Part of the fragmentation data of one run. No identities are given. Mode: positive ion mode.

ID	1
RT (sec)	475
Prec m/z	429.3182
mass | Relative
----- | -----
429.317 | 100
426.357 | 3
324.314 | 5
323.310 | 10
322.316 | 4
309.268 | 4
308.266 | 19
307.263 | 24

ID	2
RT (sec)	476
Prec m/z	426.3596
mass | Relative
----- | -----
426.360 | 12
324.316 | 5
323.314 | 35
322.310 | 100
308.265 | 23
307.262 | 82
177.163 | 4
151.145 | 3
149.132 | 5
145.102 | 3
137.130 | 3
123.119 | 4
121.103 | 3
119.086 | 4
95.086 | 7

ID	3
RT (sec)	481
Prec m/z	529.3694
mass | Relative
----- | -----
529.369 | 100

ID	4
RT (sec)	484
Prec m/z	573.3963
mass | Relative
----- | -----
573.398 | 100
455.332 | 4

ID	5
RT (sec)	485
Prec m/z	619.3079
mass | Relative
----- | -----
619.309 | 100
617.421 | 53
539.348 | 2
500.361 | 4
499.361 | 11

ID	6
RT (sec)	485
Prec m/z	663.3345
mass | Relative
----- | -----
663.335 | 100
661.449 | 33
543.386 | 4

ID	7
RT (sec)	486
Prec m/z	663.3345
mass | Relative
----- | -----
663.334 | 100
661.447 | 30
544.389 | 3
543.390 | 9

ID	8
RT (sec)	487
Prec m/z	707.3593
mass | Relative
----- | -----
707.358 | 100
705.470 | 21
607.425 | 7
587.418 | 6

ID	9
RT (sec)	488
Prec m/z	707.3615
mass | Relative
----- | -----
707.360 | 100
705.467 | 9
607.420 | 4
606.422 | 5
605.419 | 4

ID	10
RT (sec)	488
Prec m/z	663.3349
mass | Relative
----- | -----
663.337 | 100
661.449 | 25
543.377 | 8

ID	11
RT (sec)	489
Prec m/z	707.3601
mass | Relative
----- | -----
707.360 | 100
705.479 | 9
607.425 | 4
605.423 | 7
587.410 | 4

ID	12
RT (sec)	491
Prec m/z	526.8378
mass | Relative
----- | -----
451.233 | 74
363.170 | 41
247.201 | 66
177.109 | 57
144.076 | 100

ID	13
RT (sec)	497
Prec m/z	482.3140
mass | Relative
----- | -----
482.313 | 7
284.264 | 26
283.262 | 100
227.200 | 6
164.130 | 5

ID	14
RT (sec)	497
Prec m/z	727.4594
mass | Relative
----- | -----
727.457 | 100

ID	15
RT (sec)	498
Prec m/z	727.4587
mass | Relative
----- | -----
727.459 | 100

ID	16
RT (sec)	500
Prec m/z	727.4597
mass | Relative
----- | -----
727.458 | 100

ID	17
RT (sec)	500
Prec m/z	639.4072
mass | Relative
----- | -----
639.407 | 100
553.293 | 2

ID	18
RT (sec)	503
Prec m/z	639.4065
mass | Relative
----- | -----
639.408 | 100
553.299 | 2

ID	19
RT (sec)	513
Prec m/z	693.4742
mass | Relative
----- | -----
693.474 | 100

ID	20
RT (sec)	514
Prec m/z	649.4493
mass | Relative
----- | -----
649.449 | 100

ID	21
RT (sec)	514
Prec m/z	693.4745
mass | Relative
----- | -----
693.476 | 100

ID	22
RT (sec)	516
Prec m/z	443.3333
mass | Relative
----- | -----
443.334 | 100
441.320 | 4
324.298 | 4
323.292 | 14

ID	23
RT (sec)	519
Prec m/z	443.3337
mass | Relative
----- | -----
443.333 | 100
325.299 | 4
324.294 | 12
323.293 | 42

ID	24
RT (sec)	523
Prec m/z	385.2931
mass | Relative
----- | -----
385.293 | 100
324.324 | 1
298.281 | 2
297.278 | 12

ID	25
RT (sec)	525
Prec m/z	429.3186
mass | Relative
----- | -----
429.318 | 29
324.324 | 1
313.300 | 2
312.297 | 19
311.294 | 100
297.275 | 2
109.100 | 1

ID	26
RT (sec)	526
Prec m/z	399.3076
mass | Relative
----- | -----
399.307 | 100
311.292 | 5
309.278 | 21
297.278 | 8
283.262 | 5

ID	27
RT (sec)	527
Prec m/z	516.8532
mass | Relative
----- | -----
514.451 | 37
377.213 | 29
333.184 | 51
311.290 | 71
289.173 | 29
283.267 | 29
177.112 | 100
144.077 | 63
133.088 | 87

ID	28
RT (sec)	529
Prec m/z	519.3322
mass | Relative
----- | -----
519.330 | 100
517.370 | 12
443.305 | 7
375.222 | 10
359.207 | 6
333.189 | 6
178.114 | 5
177.112 | 6
162.993 | 6
144.077 | 5
133.085 | 7

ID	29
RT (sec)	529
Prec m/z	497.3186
mass | Relative
----- | -----
497.318 | 100
427.207 | 4
377.207 | 6
333.184 | 5
289.158 | 6
177.111 | 8
166.091 | 11
133.087 | 5

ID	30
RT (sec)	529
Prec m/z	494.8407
mass | Relative
----- | -----
481.259 | 59
419.226 | 47
377.218 | 46
333.185 | 76
221.136 | 71
177.110 | 96
166.089 | 60
144.076 | 66
133.086 | 100

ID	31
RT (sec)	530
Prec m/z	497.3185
mass | Relative
----- | -----
497.318 | 100
494.810 | 6
494.306 | 6
481.255 | 6
377.215 | 6
333.184 | 10
177.112 | 8
144.075 | 16
133.084 | 15

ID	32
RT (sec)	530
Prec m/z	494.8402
mass | Relative
----- | -----
427.206 | 36
377.217 | 40
333.186 | 37
177.113 | 100
144.075 | 60
133.085 | 65
124.080 | 40

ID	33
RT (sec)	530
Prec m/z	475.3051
mass | Relative
----- | -----
475.304 | 100
473.340 | 13
463.249 | 6
334.196 | 5
311.292 | 7
177.112 | 6
144.078 | 7
133.087 | 7

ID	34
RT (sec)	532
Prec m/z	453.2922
mass | Relative
----- | -----
453.291 | 100
333.188 | 7
177.108 | 9
133.087 | 14
102.068 | 10

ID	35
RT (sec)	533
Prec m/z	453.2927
mass | Relative
----- | -----
453.292 | 100
450.790 | 10
177.111 | 12

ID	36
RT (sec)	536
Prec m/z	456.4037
mass | Relative
----- | -----
456.405 | 22
338.312 | 36
337.310 | 100

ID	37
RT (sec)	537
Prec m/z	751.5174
mass | Relative
----- | -----
751.517 | 100

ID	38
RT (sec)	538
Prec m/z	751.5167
mass | Relative
----- | -----
751.515 | 100

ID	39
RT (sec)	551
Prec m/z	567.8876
mass | Relative
----- | -----
377.212 | 26
221.141 | 17
188.105 | 17
177.111 | 76
166.087 | 28
144.075 | 51
133.086 | 100

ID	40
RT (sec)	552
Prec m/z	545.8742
mass | Relative
----- | -----
427.306 | 42
419.223 | 34
385.246 | 36
377.212 | 44
333.184 | 89
291.089 | 31
289.157 | 68
221.140 | 38
188.104 | 30
177.113 | 62
166.087 | 33
144.075 | 52
133.085 | 100

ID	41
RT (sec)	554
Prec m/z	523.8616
mass | Relative
----- | -----
509.393 | 28
419.221 | 38
378.220 | 41
377.213 | 52
333.193 | 39
289.162 | 45
283.261 | 79
221.137 | 40
188.102 | 39
177.111 | 59
166.087 | 33
144.074 | 74
133.086 | 100

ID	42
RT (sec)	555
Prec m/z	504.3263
mass | Relative
----- | -----
504.324 | 100
502.375 | 2
501.825 | 3
501.336 | 2
481.254 | 3
427.295 | 3
377.216 | 3
333.188 | 4
289.161 | 3
177.110 | 9
144.077 | 4
133.085 | 6

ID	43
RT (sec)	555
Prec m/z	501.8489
mass | Relative
----- | -----
482.255 | 13
481.272 | 26
471.323 | 19
463.251 | 15
437.240 | 19
427.304 | 13
421.235 | 15
377.210 | 39
333.187 | 42
289.162 | 30
265.157 | 16
243.121 | 17
221.140 | 23
188.102 | 14
177.111 | 84
166.088 | 34
144.077 | 28
133.085 | 100

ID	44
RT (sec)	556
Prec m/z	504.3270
mass | Relative
----- | -----
504.327 | 100
502.376 | 5
501.818 | 4
501.374 | 5
501.328 | 4
419.224 | 3
377.213 | 3
333.186 | 4
289.161 | 5
188.099 | 4
177.113 | 3
166.092 | 3
144.076 | 5
133.087 | 7

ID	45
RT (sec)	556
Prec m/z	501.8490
mass | Relative
----- | -----
481.253 | 19
334.193 | 19
333.186 | 55
309.280 | 45
177.111 | 42
144.076 | 18
133.086 | 100

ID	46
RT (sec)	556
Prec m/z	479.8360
mass | Relative
----- | -----
437.233 | 12
421.240 | 33
399.280 | 12
377.217 | 34
333.183 | 30
289.164 | 14
221.140 | 20
195.127 | 15
177.114 | 49
166.090 | 30
144.076 | 27
133.086 | 100

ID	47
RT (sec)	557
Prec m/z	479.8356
mass | Relative
----- | -----
463.253 | 21
437.236 | 21
413.289 | 17
377.210 | 35
375.199 | 20
333.190 | 41
289.161 | 41
265.160 | 22
199.095 | 17
177.111 | 91
166.088 | 19
144.077 | 50
133.086 | 100

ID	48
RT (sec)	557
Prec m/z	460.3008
mass | Relative
----- | -----
460.299 | 100
457.324 | 4
437.228 | 4
377.213 | 5
333.191 | 7
221.141 | 4
177.112 | 10
144.074 | 4
133.085 | 8

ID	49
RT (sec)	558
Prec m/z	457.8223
mass | Relative
----- | -----
437.237 | 52
421.245 | 32
377.211 | 38
333.187 | 51
309.276 | 43
289.161 | 41
221.136 | 40
177.112 | 58
166.090 | 34
144.077 | 46
133.086 | 100

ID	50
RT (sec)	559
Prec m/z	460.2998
mass | Relative
----- | -----
460.299 | 100
457.343 | 4
377.202 | 4
333.188 | 5
177.109 | 10
166.086 | 4
144.076 | 4
133.084 | 7

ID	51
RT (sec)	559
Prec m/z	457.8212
mass | Relative
----- | -----
437.232 | 41
421.241 | 38
419.233 | 63
377.219 | 64
333.189 | 100
289.163 | 47
265.159 | 35
177.112 | 43
166.089 | 40
144.074 | 75
133.084 | 71

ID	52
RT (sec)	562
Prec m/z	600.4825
mass | Relative
----- | -----
600.480 | 32
313.307 | 4
312.297 | 21
311.293 | 100
216.133 | 7
215.127 | 56
107.081 | 4

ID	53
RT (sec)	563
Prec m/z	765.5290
mass | Relative
----- | -----
765.533 | 100
283.263 | 2

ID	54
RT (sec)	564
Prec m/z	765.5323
mass | Relative
----- | -----
765.533 | 100
765.282 | 2

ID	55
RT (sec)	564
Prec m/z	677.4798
mass | Relative
----- | -----
677.481 | 100
133.090 | 2

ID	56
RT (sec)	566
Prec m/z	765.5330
mass | Relative
----- | -----
765.532 | 100
311.291 | 4

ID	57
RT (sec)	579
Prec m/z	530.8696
mass | Relative
----- | -----
377.210 | 48
333.188 | 54
289.163 | 71
177.114 | 100
166.089 | 62
133.086 | 59

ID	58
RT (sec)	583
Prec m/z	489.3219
mass | Relative
----- | -----
489.321 | 100
481.263 | 13
377.214 | 9
375.203 | 7
333.186 | 7
221.137 | 7
177.113 | 6
144.075 | 10
133.088 | 10

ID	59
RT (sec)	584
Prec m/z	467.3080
mass | Relative
----- | -----
467.307 | 100
377.216 | 8
166.090 | 7
144.074 | 8
133.083 | 6

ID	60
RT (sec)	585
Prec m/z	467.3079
mass | Relative
----- | -----
467.307 | 100
333.182 | 8
177.113 | 13

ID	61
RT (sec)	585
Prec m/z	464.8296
mass | Relative
----- | -----
177.114 | 53
144.074 | 100
133.083 | 53

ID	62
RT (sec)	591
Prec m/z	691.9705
mass | Relative
----- | -----
419.227 | 18
377.217 | 54
333.191 | 30
311.295 | 37
265.167 | 17
254.141 | 27
232.127 | 18
221.136 | 38
210.115 | 19
188.102 | 23
177.114 | 43
166.090 | 53
144.077 | 100
133.085 | 97

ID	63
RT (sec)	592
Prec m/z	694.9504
mass | Relative
----- | -----
694.950 | 100
692.499 | 67
691.499 | 70
377.210 | 6
333.192 | 6
289.164 | 5
177.114 | 8
166.091 | 8
145.075 | 6

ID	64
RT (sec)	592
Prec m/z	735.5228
mass | Relative
----- | -----
735.524 | 100

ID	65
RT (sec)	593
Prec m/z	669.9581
mass | Relative
----- | -----
657.360 | 24
457.313 | 21
377.214 | 39
333.187 | 22
311.293 | 35
289.159 | 29
221.136 | 24
210.119 | 24
188.103 | 20
177.112 | 47
166.089 | 66
144.077 | 100
133.085 | 93

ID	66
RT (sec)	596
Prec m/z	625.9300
mass | Relative
----- | -----
595.330 | 18
485.348 | 19
457.320 | 28
421.242 | 23
377.215 | 42
333.190 | 28
311.292 | 20
289.158 | 25
283.264 | 20
221.137 | 35
188.101 | 22
177.113 | 95
175.095 | 32
166.087 | 48
144.076 | 77
133.086 | 100

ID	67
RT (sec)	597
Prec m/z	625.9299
mass | Relative
----- | -----
377.217 | 36
311.290 | 18
284.264 | 16
283.264 | 69
177.113 | 40
166.089 | 24
144.077 | 22
133.086 | 100
124.077 | 18

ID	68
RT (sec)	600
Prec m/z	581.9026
mass | Relative
----- | -----
485.336 | 17
457.319 | 24
421.246 | 26
333.186 | 45
311.296 | 37
284.267 | 18
283.265 | 79
265.164 | 17
232.128 | 17
221.137 | 21
199.136 | 17
188.105 | 29
177.112 | 100
166.091 | 45
144.077 | 35
133.085 | 91
131.072 | 20
117.095 | 16

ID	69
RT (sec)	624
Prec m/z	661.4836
mass | Relative
----- | -----
661.484 | 100
659.461 | 3

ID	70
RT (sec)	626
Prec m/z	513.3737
mass | Relative
----- | -----
513.375 | 100
511.352 | 8

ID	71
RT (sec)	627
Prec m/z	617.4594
mass | Relative
----- | -----
617.459 | 100
615.448 | 3

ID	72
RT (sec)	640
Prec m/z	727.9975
mass | Relative
----- | -----
485.338 | 22
377.209 | 31
221.140 | 26
188.099 | 19
177.113 | 62
166.091 | 26
144.078 | 51
133.086 | 100

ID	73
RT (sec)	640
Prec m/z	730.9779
mass | Relative
----- | -----
730.977 | 100
421.239 | 8
377.214 | 11
133.085 | 11

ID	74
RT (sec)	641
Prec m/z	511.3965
mass | Relative
----- | -----
511.399 | 100

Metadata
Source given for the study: Homo sapiens
MS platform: maXis
Preparation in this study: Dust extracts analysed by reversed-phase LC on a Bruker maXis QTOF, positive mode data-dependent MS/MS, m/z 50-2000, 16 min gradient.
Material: child mattress dust
Health: no asthma
Title: Mattress Dust
Keywords: asthma
